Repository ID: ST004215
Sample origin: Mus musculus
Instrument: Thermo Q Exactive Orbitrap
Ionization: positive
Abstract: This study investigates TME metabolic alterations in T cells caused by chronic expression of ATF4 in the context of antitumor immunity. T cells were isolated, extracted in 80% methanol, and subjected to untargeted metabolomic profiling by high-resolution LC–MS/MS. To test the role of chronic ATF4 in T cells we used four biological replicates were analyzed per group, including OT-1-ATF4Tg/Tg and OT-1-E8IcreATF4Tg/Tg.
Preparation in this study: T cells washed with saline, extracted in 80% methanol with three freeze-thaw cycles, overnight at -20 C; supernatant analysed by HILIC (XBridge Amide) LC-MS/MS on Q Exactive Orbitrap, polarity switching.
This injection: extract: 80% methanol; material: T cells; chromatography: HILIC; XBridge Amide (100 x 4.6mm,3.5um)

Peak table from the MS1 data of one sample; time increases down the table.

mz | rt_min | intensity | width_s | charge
132.097 | 14.28 | 3.0e5 | 27 | -
132.086 | 14.28 | 4.2e4 | 10 | -
201.123 | 14.28 | 2.3e4 | 112 | -
198.209 | 14.31 | 4.4e5 | 14 | 2
173.165 | 14.31 | 8.7e4 | 45 | -
139.097 | 14.31 | 4.2e4 | 96 | -
201.160 | 14.31 | 2.3e4 | 79 | -
143.154 | 14.31 | 2.1e4 | 14 | -
269.107 | 14.31 | 2.0e4 | 41 | -
215.102 | 14.31 | 2.0e4 | 40 | -
146.160 | 14.34 | 5.7e4 | 40 | -
213.113 | 14.34 | 2.1e4 | 33 | -
140.070 | 14.34 | 2.1e4 | 14 | -
132.097 | 14.39 | 3.1e5 | 24 | -
190.097 | 14.39 | 4.0e4 | 211 | -
85.076 | 14.39 | 2.4e4 | 101 | -
146.171 | 14.42 | 4.7e4 | 33 | -
586.993 | 14.42 | 3.5e4 | 26 | -
272.150 | 14.42 | 3.1e4 | 312 | -
215.175 | 14.42 | 1.8e4 | 19 | -
76.039 | 14.45 | 2.7e5 | 351 | -
561.953 | 14.45 | 6.0e4 | 24 | -
605.917 | 14.45 | 2.5e4 | 28 | -
192.138 | 14.45 | 2.0e4 | 14 | -
567.962 | 14.48 | 6.6e4 | 28 | -
166.079 | 14.48 | 3.5e4 | 202 | -
581.003 | 14.48 | 2.2e4 | 21 | -
394.289 | 14.48 | 2.2e4 | 29 | -
120.093 | 14.48 | 1.9e4 | 31 | -
132.097 | 14.51 | 3.5e5 | 55 | -
545.980 | 14.51 | 2.1e5 | 28 | -
541.024 | 14.51 | 1.6e5 | 28 | 1
583.936 | 14.51 | 3.7e4 | 26 | -
589.943 | 14.51 | 3.6e4 | 26 | -
224.088 | 14.51 | 2.2e4 | 58 | -
274.274 | 14.51 | 1.9e4 | 50 | -
132.119 | 14.54 | 8.0e4 | 41 | -
184.108 | 14.54 | 5.4e4 | 428 | -
562.993 | 14.56 | 7.6e4 | 19 | -
240.925 | 14.56 | 2.1e4 | 53 | -
